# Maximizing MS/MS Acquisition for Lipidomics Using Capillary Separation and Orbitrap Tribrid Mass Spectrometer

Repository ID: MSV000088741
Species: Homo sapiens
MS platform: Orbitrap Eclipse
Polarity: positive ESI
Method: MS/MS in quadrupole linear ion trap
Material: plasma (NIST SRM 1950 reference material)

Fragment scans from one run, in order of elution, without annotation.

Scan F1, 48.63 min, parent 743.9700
68.896[60] 88.069[268] 184.142[200] 286.319[1000] 396.730[60] 401.841[118] 414.742[135] 415.219[116] 429.748[145] 456.669[139] 471.512[45] 471.895[168] 483.783[46] 495.823[49] 498.590[47] 498.991[65] 513.009[49] 513.891[558] 528.013[59] 540.916[432] 541.645[78] 580.420[60] 580.963[68] 621.747[109] 622.721[199] 623.168[194] 704.077[54] 716.027[60]

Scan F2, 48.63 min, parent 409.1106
56.944[81] 69.058[100] 70.924[81] 81.074[110] 82.991[144] 84.944[124] 97.064[214] 101.068[120] 102.139[195] 107.072[76] 113.931[89] 123.030[170] 177.129[94] 196.926[219] 211.046[181] 228.991[830] 247.260[84] 270.972[1000] 289.063[185] 325.699[120] 349.004[174] 353.106[119] 357.051[309] 367.390[105] 373.419[95] 381.028[248] 391.272[127] 392.221[109]

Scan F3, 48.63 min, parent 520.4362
88.006[262] 104.036[579] 149.028[66] 159.004[68] 184.042[1000] 213.836[42] 223.173[44] 264.271[197] 299.049[121] 300.172[55] 502.268[147]

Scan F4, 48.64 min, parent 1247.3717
91.010[114] 149.011[154] 166.882[113] 221.010[363] 222.049[109] 225.063[1000] 227.075[280] 238.880[266] 239.203[469] 241.925[125] 285.128[135] 299.065[827] 300.971[184] 340.917[337] 342.808[82] 355.284[90] 356.261[311] 358.961[353] 415.226[126] 429.117[205] 492.719[127] 529.832[112] 658.828[131] 666.715[116] 809.335[145] 1017.243[197] 1151.503[95] 1229.329[162]

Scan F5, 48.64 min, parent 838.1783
103.090[155] 165.031[99] 166.148[94] 184.115[1000] 230.122[149] 345.860[213] 357.143[105] 370.735[104] 383.669[112] 470.381[117] 493.571[100] 525.864[108] 539.073[100] 553.032[583] 555.756[176] 564.581[120] 577.488[88] 578.280[109] 584.781[201] 585.116[199] 604.526[88] 612.119[125] 624.624[117] 626.750[194] 629.712[113] 653.238[110] 658.187[140] 778.132[232]

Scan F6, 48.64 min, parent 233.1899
54.917[190] 56.949[1000] 59.025[329] 69.038[423] 78.996[204] 93.083[128] 94.917[304] 107.065[266] 109.064[212] 117.114[116] 120.924[336] 131.134[168] 133.092[226] 135.054[240] 144.973[340] 147.053[203] 149.003[155] 150.939[116] 159.099[350] 163.052[110] 173.183[312] 174.933[116] 177.115[427] 178.044[158] 187.181[288] 190.968[245] 205.070[144] 215.168[392]

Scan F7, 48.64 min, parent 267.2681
55.014[138] 56.945[1000] 69.016[221] 71.001[139] 81.082[176] 83.081[140] 85.097[140] 93.043[131] 95.093[218] 97.129[299] 99.015[313] 100.867[111] 111.081[139] 119.125[127] 123.111[329] 133.088[162] 137.131[86] 146.990[147] 149.020[266] 151.083[131] 153.112[85] 163.057[89] 179.172[125] 182.928[81] 189.161[83] 193.109[141] 225.033[137] 249.097[233]

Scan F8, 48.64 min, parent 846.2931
72.941[214] 107.109[143] 148.981[955] 167.018[508] 184.022[378] 221.108[1000] 225.058[941] 238.241[181] 239.099[303] 286.134[153] 295.082[515] 298.775[192] 299.126[536] 312.944[183] 330.134[126] 369.323[281] 410.801[150] 424.135[177] 443.144[157] 489.510[262] 505.013[120] 523.745[153] 542.055[193] 549.379[219] 575.415[128] 590.768[153] 601.383[138] 630.532[136]

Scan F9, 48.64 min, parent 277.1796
55.074[203] 56.934[1000] 57.926[260] 59.942[124] 69.925[154] 83.099[147] 90.906[196] 97.048[145] 134.032[178] 159.940[270] 163.031[129] 165.820[218] 166.140[174] 174.017[223] 178.232[130] 183.045[243] 184.156[240] 193.087[153] 202.982[285] 204.918[123] 219.874[123] 220.805[134] 221.226[136] 222.169[432] 232.282[295] 236.147[880] 250.282[297] 260.978[319]

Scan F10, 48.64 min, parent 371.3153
56.904[103] 71.070[86] 73.049[684] 74.998[234] 82.961[65] 91.019[522] 97.085[67] 101.089[125] 111.098[187] 112.032[66] 129.155[127] 130.019[153] 147.136[68] 148.957[139] 167.008[87] 270.082[73] 270.862[218] 271.193[69] 278.029[60] 285.061[335] 285.890[69] 286.928[1000] 299.254[62] 301.070[245] 355.175[256] 356.855[286] 357.164[206] 359.729[251]

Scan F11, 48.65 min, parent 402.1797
54.975[62] 91.035[59] 99.033[1000] 100.101[366] 128.966[65] 149.061[158] 149.979[91] 166.858[43] 167.172[44] 168.117[66] 171.043[110] 185.025[74] 221.092[160] 221.935[140] 222.248[121] 225.060[347] 226.008[541] 226.971[55] 228.201[44] 239.037[188] 240.055[266] 295.170[87] 296.209[472] 300.044[192] 313.061[42] 314.193[86]

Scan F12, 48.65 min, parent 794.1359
102.063[1000] 184.037[290] 508.996[64] 523.811[41] 524.146[63] 551.113[85] 582.952[115] 618.773[47]

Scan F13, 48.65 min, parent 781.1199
88.109[1000] 102.045[100] 146.999[147] 184.059[267] 395.703[68] 399.719[154] 411.809[77] 431.831[68] 439.078[62] 466.786[83] 467.739[105] 482.765[82] 483.834[81] 508.999[72] 509.838[89] 524.727[167] 525.099[82] 541.693[91] 551.946[736] 552.518[110] 576.661[100] 584.008[347] 587.825[67] 598.570[219] 611.148[69] 666.004[61] 720.888[137] 722.678[73]

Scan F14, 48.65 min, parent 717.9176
358.706[377] 386.829[721] 400.999[274] 401.809[204] 427.786[378] 428.696[787] 442.825[236] 443.867[583] 469.050[190] 470.839[676] 479.721[186] 484.904[288] 485.849[485] 495.916[328] 510.751[211] 511.940[236] 512.874[1000] 516.764[490] 517.563[214] 523.799[787] 538.925[306] 544.851[346] 565.756[300] 566.866[190] 580.880[490] 581.204[221] 593.994[254] 608.009[626]

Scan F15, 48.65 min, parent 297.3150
54.923[672] 57.014[720] 69.097[306] 71.005[214] 73.027[437] 74.968[204] 78.997[129] 80.981[505] 82.963[295] 85.084[214] 90.916[323] 92.056[122] 92.986[165] 95.056[167] 97.022[176] 121.050[164] 123.046[128] 133.074[171] 148.965[110] 153.118[132] 225.030[679] 226.143[326] 226.861[1000] 227.191[906] 228.918[194] 279.197[168] 280.955[251] 283.062[285]

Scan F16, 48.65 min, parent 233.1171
56.971[1000] 58.936[291] 68.954[308] 80.998[132] 82.915[124] 85.032[143] 92.994[113] 94.996[289] 96.959[123] 99.074[92] 105.115[366] 107.087[131] 119.157[197] 120.987[362] 123.147[147] 131.035[297] 135.130[218] 151.090[96] 159.082[208] 162.869[180] 168.080[156] 173.016[194] 177.154[419] 187.154[247] 191.140[159] 196.947[88] 205.108[116] 215.130[458]

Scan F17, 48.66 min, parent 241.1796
54.958[626] 56.891[815] 69.006[845] 73.086[162] 80.959[255] 83.058[1000] 84.973[254] 87.077[190] 92.996[270] 97.031[537] 100.096[224] 102.093[851] 105.038[494] 109.081[373] 114.138[280] 121.078[502] 135.100[254] 139.010[211] 141.007[209] 156.967[268] 165.202[168] 167.122[207] 180.803[162] 185.135[324] 195.025[218] 198.852[200] 205.152[187] 222.949[512]

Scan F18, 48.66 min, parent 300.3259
56.966[1000] 69.071[449] 83.002[325] 88.938[225] 94.999[460] 99.029[195] 100.137[167] 114.025[508] 123.033[507] 124.982[209] 132.888[281] 141.942[181] 142.895[192] 145.002[205] 149.011[291] 182.970[199] 187.976[155] 222.980[221] 227.157[237] 230.079[170] 239.987[223] 253.962[174] 257.074[176] 257.968[432] 264.819[182] 282.022[394] 283.070[303] 283.870[244]

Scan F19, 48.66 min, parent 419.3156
57.004[480] 71.014[461] 72.030[93] 84.083[108] 85.007[422] 86.067[93] 86.985[68] 89.086[99] 97.037[82] 102.049[63] 103.072[67] 111.032[75] 133.108[63] 149.154[252] 150.077[243] 151.081[170] 171.130[1000] 172.082[854] 201.971[65] 239.153[57] 273.907[84] 275.285[57] 277.308[66] 285.086[48] 325.881[71] 371.011[64] 377.412[54] 393.005[69]

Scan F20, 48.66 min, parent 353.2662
57.040[740] 58.938[183] 68.931[354] 71.002[627] 85.025[292] 97.112[702] 99.054[1000] 100.100[736] 100.884[258] 107.138[148] 108.967[515] 134.988[131] 152.929[147] 155.076[130] 176.936[201] 187.000[139] 207.128[159] 211.024[119] 219.188[130] 223.048[401] 233.241[234] 235.183[135] 247.006[172] 250.995[186] 280.025[135] 293.050[463] 325.170[165] 335.040[257]

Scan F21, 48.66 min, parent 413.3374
56.967[124] 71.060[187] 83.020[48] 85.074[129] 95.090[54] 97.057[55] 101.091[74] 102.086[1000] 111.095[122] 115.043[49] 122.951[84] 129.048[182] 146.823[48] 188.971[127] 285.317[40] 295.094[49] 300.972[48] 313.200[55] 324.337[41] 357.361[46] 357.831[167] 359.305[49] 360.161[40] 386.005[56] 395.407[42] 396.851[42]

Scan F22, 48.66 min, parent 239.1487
44.902[142] 54.929[216] 56.996[505] 58.981[441] 68.997[179] 70.915[220] 81.054[258] 83.113[374] 85.059[145] 93.030[343] 95.083[219] 97.034[278] 98.995[149] 105.068[222] 107.031[243] 109.017[181] 111.032[192] 121.155[307] 125.016[182] 135.114[193] 136.992[165] 139.072[145] 149.015[326] 163.051[304] 181.153[368] 219.087[270] 219.900[286] 237.042[1000]

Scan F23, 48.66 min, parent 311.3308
57.088[96] 69.079[49] 71.080[50] 73.053[216] 83.074[52] 91.018[176] 221.091[818] 225.048[333] 239.015[1000]

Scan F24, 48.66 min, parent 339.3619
54.936[152] 57.026[939] 68.971[637] 71.076[502] 72.010[204] 81.061[287] 83.076[756] 84.002[151] 85.121[316] 86.114[187] 95.019[403] 97.093[1000] 98.097[303] 100.053[202] 101.024[183] 107.097[151] 109.071[227] 111.015[400] 111.925[193] 121.047[154] 123.011[141] 125.113[222] 128.064[172] 135.139[380] 149.144[169] 150.074[179] 304.338[517] 322.372[387]

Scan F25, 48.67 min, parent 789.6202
183.973[1000] 185.050[188] 186.008[44]

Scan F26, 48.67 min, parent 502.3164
60.019[289] 74.054[1000] 75.099[262] 89.074[655] 119.159[729] 129.063[227] 148.973[188] 175.057[198] 201.865[196] 221.274[391] 241.129[675] 268.966[299] 291.311[246] 292.156[286] 299.026[187] 308.035[312] 308.367[618] 352.162[361] 361.357[421] 379.043[288] 382.940[164] 413.039[218] 415.022[215] 417.365[224] 441.959[161] 449.203[248] 467.533[280] 485.135[187]

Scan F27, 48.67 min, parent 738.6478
102.130[126] 184.048[1000] 184.930[183] 422.656[49] 534.897[44]

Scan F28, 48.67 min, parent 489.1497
74.003[327] 88.065[136] 91.077[88] 95.105[95] 102.063[252] 105.091[1000] 121.132[95] 123.079[909] 124.940[122] 148.850[111] 288.262[138] 291.039[88] 309.327[125] 325.688[136] 328.187[218] 328.877[87] 359.911[112] 377.004[180] 395.845[109] 397.390[145] 400.957[746] 411.069[476] 418.423[101] 418.943[426] 419.337[109] 429.328[89] 433.326[94] 485.362[86]

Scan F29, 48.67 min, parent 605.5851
66.937[66] 69.082[105] 71.050[91] 81.057[93] 82.030[40] 83.045[63] 85.107[124] 95.072[189] 102.072[35] 121.080[69] 123.037[52] 135.071[39] 163.156[35] 219.244[33] 264.242[43] 265.126[37] 267.123[38] 299.300[406] 346.363[461] 355.947[31] 407.942[70] 415.719[88] 469.707[39] 500.305[29] 521.777[60] 569.711[53] 570.536[240] 605.579[1000]

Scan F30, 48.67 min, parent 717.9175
88.114[622] 184.167[1000] 386.710[475] 387.303[271] 388.090[272] 428.751[805] 429.843[560] 442.768[274] 443.692[507] 482.804[598] 486.879[858] 495.793[259] 496.812[430] 500.031[415] 513.843[429] 516.517[294] 518.114[323] 518.927[403] 523.856[261] 524.792[995] 525.977[289] 528.959[288] 553.865[592] 566.886[434] 581.902[426] 608.963[360] 658.765[320] 659.139[393]

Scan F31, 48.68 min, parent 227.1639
54.922[1000] 72.987[169] 83.054[484]

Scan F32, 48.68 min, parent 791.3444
81.106[48] 83.120[65] 86.106[73] 102.134[205] 131.010[75] 142.048[64] 183.979[1000] 282.081[45] 314.944[261] 315.338[849] 436.042[48] 497.817[46] 521.336[41] 548.787[52] 551.409[78] 553.882[46] 625.899[45] 651.429[97] 775.377[188] 775.718[67]

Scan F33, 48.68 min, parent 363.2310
56.923[86] 102.109[1000] 148.945[689] 250.946[165]

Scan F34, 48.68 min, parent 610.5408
71.099[67] 72.981[122] 99.068[46] 102.116[100] 221.115[161] 224.841[45] 239.169[250] 284.960[230] 295.041[60] 299.087[204] 299.898[67] 313.307[88] 337.385[117] 339.152[64] 354.765[76] 355.108[1000] 373.121[49] 384.893[63] 400.095[54] 400.883[84] 414.959[119] 418.999[45] 488.957[60] 510.817[63] 547.389[77] 575.228[62] 575.556[82] 592.668[56]

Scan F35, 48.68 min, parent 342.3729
54.891[164] 56.937[932] 71.014[616] 72.992[219] 74.041[402] 81.108[160] 83.084[223] 85.074[239] 88.117[304] 91.024[318] 92.004[282] 95.019[225] 98.983[1000] 99.936[232] 102.062[334] 109.042[143] 109.985[130] 122.996[122] 125.029[108] 131.082[156] 137.081[157] 176.088[195] 185.923[108] 222.954[115] 244.119[97] 286.166[116] 324.264[338] 325.946[194]

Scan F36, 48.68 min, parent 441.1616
58.962[296] 86.985[67] 88.046[1000] 99.098[547] 100.062[104] 102.077[308] 117.139[47] 175.106[103] 353.167[168] 355.702[46] 357.685[235] 372.000[194] 382.141[42] 399.390[41] 399.800[107] 403.685[45] 424.108[55]

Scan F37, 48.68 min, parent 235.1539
56.919[1000] 95.021[68] 101.097[55] 118.062[55] 123.052[93] 175.077[55] 179.104[991] 217.174[63]

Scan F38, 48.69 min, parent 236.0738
55.974[87] 57.045[702] 58.027[263] 58.921[121] 71.087[88] 77.029[80] 95.100[465] 101.140[55] 102.077[300] 104.121[93] 106.997[57] 121.046[49] 123.085[85] 124.102[59] 133.050[74] 135.060[51] 140.959[538] 175.982[45] 179.140[172] 179.995[559] 194.144[47] 208.214[50] 217.934[100] 219.071[1000]

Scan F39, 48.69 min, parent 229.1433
54.926[172] 56.960[106] 67.065[53] 68.963[282] 71.034[54] 82.991[110] 93.046[43] 94.920[112] 97.066[66] 100.045[1000] 101.043[53] 105.044[82] 108.077[58] 109.073[76] 111.095[45] 114.122[193] 114.961[88] 140.990[41] 147.152[48] 150.979[142] 173.113[55]

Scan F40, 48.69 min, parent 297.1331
57.030[234] 68.935[262] 71.067[81] 73.097[228] 75.002[45] 81.113[212] 83.021[150] 85.052[73] 90.958[320] 93.024[97] 95.028[78] 97.118[81] 109.104[105] 111.145[71] 120.997[53] 133.080[64] 199.043[62] 225.018[337] 226.036[141] 227.022[1000] 228.745[54] 229.071[66] 280.938[157] 282.989[210]

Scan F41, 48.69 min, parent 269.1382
54.933[273] 55.901[134] 56.951[467] 68.984[75] 71.071[199] 84.008[50] 85.109[84] 98.016[63] 99.031[1000] 100.043[421] 101.991[66] 103.094[104] 107.976[46] 113.932[45] 119.870[48] 123.055[64] 153.927[51] 155.043[72] 157.992[307] 168.025[52] 169.071[48] 186.046[75] 195.986[67] 199.872[60] 204.998[47] 228.263[74] 233.957[47] 253.283[44]

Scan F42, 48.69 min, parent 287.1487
54.920[203] 56.958[250] 62.913[201] 69.039[487] 70.941[75] 73.073[204] 81.106[209] 99.049[1000] 108.928[99] 111.090[561] 120.959[87] 123.092[137] 124.934[126] 133.077[109] 135.057[194] 137.108[83] 147.139[126] 148.970[107] 160.920[148] 163.181[100] 203.088[121] 215.073[109] 223.067[89] 229.065[101] 240.984[83] 245.087[129] 269.126[328] 270.856[84]

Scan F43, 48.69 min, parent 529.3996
86.122[41] 102.134[1000] 104.084[417] 184.028[541] 511.473[110]

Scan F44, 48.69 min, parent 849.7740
81.109[104] 83.037[92] 85.088[49] 95.067[273] 109.136[94] 123.163[76] 136.037[79] 184.145[293] 184.967[115] 264.161[51] 340.196[76] 445.002[60] 495.768[52] 548.105[65] 549.503[228] 550.570[313] 551.524[69] 552.374[349] 552.691[213] 575.549[280] 576.468[1000] 577.581[245] 578.436[460] 597.428[52] 604.696[120] 611.022[61] 666.418[180] 832.223[60]

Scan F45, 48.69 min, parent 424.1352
56.952[83] 70.011[41] 73.958[134] 88.052[95] 88.972[205] 96.942[55] 99.063[1000] 116.124[44] 133.101[55] 134.962[47] 143.010[42] 151.118[46] 176.950[85] 353.238[105] 353.680[302] 354.133[215] 355.720[168] 357.708[46] 362.329[44] 381.893[83] 382.214[41] 406.303[63] 407.337[44]

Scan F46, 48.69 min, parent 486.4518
58.948[341] 59.958[1000] 102.121[554] 103.024[89] 109.145[143] 115.102[54] 202.116[62] 203.017[115] 223.200[57] 285.860[52] 289.249[67] 323.144[55] 342.711[53] 344.328[52] 355.266[52] 357.899[69] 360.892[51] 372.234[93] 374.889[129] 386.423[56] 398.255[64] 401.919[66] 402.760[125] 403.130[131] 408.935[56] 416.923[53] 430.153[71] 469.063[57]

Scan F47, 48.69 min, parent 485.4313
59.001[1000] 71.964[44] 88.094[128] 129.123[71] 184.130[103] 202.057[224] 203.243[42] 216.075[45] 285.094[61] 302.368[75] 314.965[46] 356.934[84] 357.728[254] 365.753[64] 367.161[44] 373.373[64] 373.738[236] 374.143[111] 375.439[72] 401.702[446] 412.752[58] 431.373[42] 438.950[63] 443.502[64] 447.114[56] 448.932[48] 449.288[47] 467.691[52]

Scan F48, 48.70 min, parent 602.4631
68.980[660] 83.120[602] 88.091[764] 93.024[388] 94.937[918] 121.016[775] 123.102[553] 132.980[503] 150.112[377] 215.108[415] 227.177[335] 232.279[330] 233.175[573] 325.954[331] 356.838[319] 384.465[429] 384.890[1000] 399.694[556] 428.020[328] 440.783[354] 455.483[410] 463.379[365] 463.732[341] 496.880[548] 506.110[316] 538.966[741] 556.716[660] 574.581[323]

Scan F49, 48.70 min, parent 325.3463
56.982[1000] 57.950[109] 58.934[216] 69.061[416] 80.966[272] 83.046[401] 85.095[431] 94.023[156] 95.030[102] 101.960[221] 110.101[101] 111.108[171] 113.110[99] 115.085[131] 120.904[258] 152.955[100] 160.977[131] 169.173[115] 205.088[113] 213.146[151] 233.081[204] 236.857[176] 237.177[124] 241.095[98] 265.210[290] 267.146[121] 306.735[154] 307.196[128]

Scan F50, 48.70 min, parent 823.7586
88.043[163] 102.079[134] 145.035[92] 184.030[1000] 185.056[109] 193.991[101] 285.082[92] 306.130[108] 399.671[84] 425.407[118] 430.412[86] 439.152[133] 443.410[83] 468.666[125] 524.443[101] 549.130[124] 549.552[263] 550.522[327] 552.523[198] 552.905[240] 578.710[96] 585.027[170] 640.649[619] 661.031[88] 683.070[92] 724.566[117] 740.428[102] 745.751[152]

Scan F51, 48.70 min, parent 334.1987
57.018[202] 69.092[103] 70.893[76] 89.001[80] 97.050[80] 102.063[224] 109.085[81] 121.040[359] 122.909[64] 135.140[57] 137.121[46] 144.945[61] 147.098[68] 148.995[1000] 152.995[52] 163.195[49] 165.033[48] 177.113[49] 183.899[87] 198.962[50] 233.204[45] 240.925[73] 244.084[47] 275.230[92] 278.847[49] 289.203[68] 293.133[64] 317.137[171]
